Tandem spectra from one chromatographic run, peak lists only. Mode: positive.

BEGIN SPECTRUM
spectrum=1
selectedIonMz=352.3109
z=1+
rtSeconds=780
m/z (Th)  rel_int
89.060  72
101.058  5
133.087  28
151.097  27
177.111  13
195.097  8
195.123  100
196.126  11
335.280  8
336.283  6
END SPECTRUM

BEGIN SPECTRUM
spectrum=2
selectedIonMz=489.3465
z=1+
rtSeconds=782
m/z (Th)  rel_int
87.042  10
165.054  14
195.097  8
453.223  9
489.341  100
END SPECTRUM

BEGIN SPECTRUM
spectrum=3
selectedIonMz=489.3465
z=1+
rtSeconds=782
m/z (Th)  rel_int
165.055  7
283.168  5
447.378  6
489.340  100
END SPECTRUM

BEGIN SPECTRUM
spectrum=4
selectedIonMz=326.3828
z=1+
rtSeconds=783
m/z (Th)  rel_int
93.008  100
165.056  92
211.108  30
225.151  14
END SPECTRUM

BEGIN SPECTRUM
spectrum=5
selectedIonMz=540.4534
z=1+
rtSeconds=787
m/z (Th)  rel_int
121.087  12
133.087  12
136.083  32
192.111  5
211.095  20
233.135  22
250.152  12
277.164  13
316.192  12
327.202  100
523.296  6
523.432  22
END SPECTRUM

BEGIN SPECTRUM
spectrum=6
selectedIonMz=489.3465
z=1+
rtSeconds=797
m/z (Th)  rel_int
146.054  17
340.161  2
453.222  3
489.339  100
END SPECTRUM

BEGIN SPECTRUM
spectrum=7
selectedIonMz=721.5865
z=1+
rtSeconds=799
m/z (Th)  rel_int
397.275  77
398.275  5
465.287  10
471.255  11
472.236  5
721.580  100
END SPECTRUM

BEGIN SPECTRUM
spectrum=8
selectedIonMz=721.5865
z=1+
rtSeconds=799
m/z (Th)  rel_int
379.304  16
397.273  100
398.288  38
472.237  34
492.207  29
657.993  63
END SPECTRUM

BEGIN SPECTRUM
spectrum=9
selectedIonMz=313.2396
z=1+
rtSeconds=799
m/z (Th)  rel_int
111.079  35
169.090  100
268.268  60
296.330  57
END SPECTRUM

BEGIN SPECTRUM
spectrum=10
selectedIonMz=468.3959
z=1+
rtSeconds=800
m/z (Th)  rel_int
89.061  100
133.083  22
150.090  7
211.209  18
224.054  51
329.165  10
END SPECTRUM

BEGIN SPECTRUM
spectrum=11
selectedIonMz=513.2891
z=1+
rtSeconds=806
m/z (Th)  rel_int
89.057  22
90.062  94
101.020  100
133.086  88
171.098  48
183.960  93
356.231  44
357.142  64
385.177  45
END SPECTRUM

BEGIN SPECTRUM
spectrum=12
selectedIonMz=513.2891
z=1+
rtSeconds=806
m/z (Th)  rel_int
105.069  17
325.180  3
327.200  27
328.207  20
463.119  19
513.283  100
END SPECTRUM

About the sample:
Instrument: 6560 Q-TOF LC/MS
Preparation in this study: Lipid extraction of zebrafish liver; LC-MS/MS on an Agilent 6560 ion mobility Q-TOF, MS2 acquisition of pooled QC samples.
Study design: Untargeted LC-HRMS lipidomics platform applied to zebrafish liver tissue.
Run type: pooled QC
Title: Lipidomics of zebrafish liver tissues
MassIVE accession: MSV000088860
